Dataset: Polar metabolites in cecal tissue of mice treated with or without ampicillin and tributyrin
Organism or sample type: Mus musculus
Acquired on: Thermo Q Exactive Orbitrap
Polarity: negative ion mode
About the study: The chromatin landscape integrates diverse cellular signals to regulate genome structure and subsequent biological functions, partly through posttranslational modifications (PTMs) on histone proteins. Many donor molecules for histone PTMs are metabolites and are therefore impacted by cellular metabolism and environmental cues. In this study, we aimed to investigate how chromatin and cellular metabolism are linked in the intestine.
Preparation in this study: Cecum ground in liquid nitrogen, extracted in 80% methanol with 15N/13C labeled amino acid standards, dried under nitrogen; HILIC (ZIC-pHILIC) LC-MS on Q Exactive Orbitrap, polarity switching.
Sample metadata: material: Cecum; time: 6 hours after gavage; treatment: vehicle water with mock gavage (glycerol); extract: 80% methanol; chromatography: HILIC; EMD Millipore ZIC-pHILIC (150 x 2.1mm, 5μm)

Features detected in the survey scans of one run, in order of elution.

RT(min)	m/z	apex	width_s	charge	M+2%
28.23	60.978	7.8e4	6	-	-
28.26	94.981	1.8e5	102	-	-
28.26	149.994	6.2e4	40	-	-
28.30	60.978	1.1e5	8	-	-
28.36	61.008	1.1e5	8	-	-
28.43	128.010	2.9e5	24	-	-
28.46	61.009	9.4e4	8	-	-
28.49	116.072	8.3e4	26	-	-
28.53	61.988	4.6e5	22	-	-
28.53	130.087	1.2e5	70	-	-
28.53	60.978	8.2e4	6	-	-
28.59	116.929	1.6e5	8	-	-
28.66	107.036	3.7e5	18	-	-
28.66	108.020	6.7e4	12	-	-
28.66	130.041	6.3e4	8	-	-
28.66	82.030	5.8e4	28	-	-
28.66	148.052	5.5e4	45	-	-
28.66	133.052	4.7e4	14	-	-
28.66	131.036	4.7e4	6	-	-
28.73	73.002	1.4e5	22	-	-
28.73	61.008	1.4e5	8	-	-
28.76	150.067	4.7e4	36	-	-
28.82	114.936	6.5e4	20	-	-
28.86	128.010	2.1e5	8	-	-
28.89	61.008	1.4e5	18	-	-
28.89	60.978	1.0e5	8	-	-
28.92	149.994	6.8e4	20	-	-
28.92	114.936	6.0e4	10	-	-
28.92	114.020	4.4e4	16	-	-
28.96	60.977	1.4e5	10	-	-
28.96	65.014	1.1e5	20	-	-
28.96	121.052	8.1e4	16	-	-
28.99	61.009	7.3e4	6	-	-
29.02	91.030	7.6e4	20	-	-
29.02	122.036	5.8e4	8	-	-
29.02	118.041	4.8e4	36	-	-
29.02	171.067	4.4e4	16	-	-
29.05	73.003	1.2e5	8	-	-
29.12	149.994	6.5e4	8	-	-
29.15	83.025	4.6e5	71	-	-
29.15	66.010	5.7e4	8	-	-
29.22	149.994	7.5e4	10	-	-
29.28	60.977	1.5e5	22	-	-
29.38	61.008	1.5e5	14	-	-
29.38	60.978	1.1e5	6	-	-
29.38	114.936	8.3e4	14	-	-
29.45	60.977	1.5e5	8	-	-
29.45	111.009	4.5e4	30	-	-
29.51	137.083	1.1e5	61	-	-
29.58	107.036	2.9e5	10	-	-
29.61	145.052	1.4e5	10	-	-
29.61	114.936	8.9e4	14	-	-
29.61	157.052	6.3e4	8	-	-
29.61	131.036	6.0e4	14	-	-
29.61	133.052	6.0e4	24	-	-
29.61	118.041	5.8e4	16	-	-
29.65	73.003	1.6e5	20	-	-
29.65	91.030	1.2e5	18	-	-
29.65	60.978	9.9e4	8	-	-
29.68	92.026	1.7e5	12	-	-
29.68	65.014	1.7e5	12	-	-
29.68	65.998	1.5e5	20	-	-
29.68	68.014	1.4e5	14	-	-
29.68	69.009	7.7e4	8	-	-
29.68	171.067	7.0e4	18	-	-
29.68	122.036	6.5e4	18	-	-
29.68	130.041	6.2e4	20	-	-
29.68	81.046	6.0e4	10	-	-
29.68	105.046	5.1e4	12	-	-
29.78	60.978	1.4e5	8	-	-
29.78	61.008	1.3e5	8	-	-
29.88	102.056	2.1e5	111	-	-
29.88	114.936	1.3e5	16	-	-
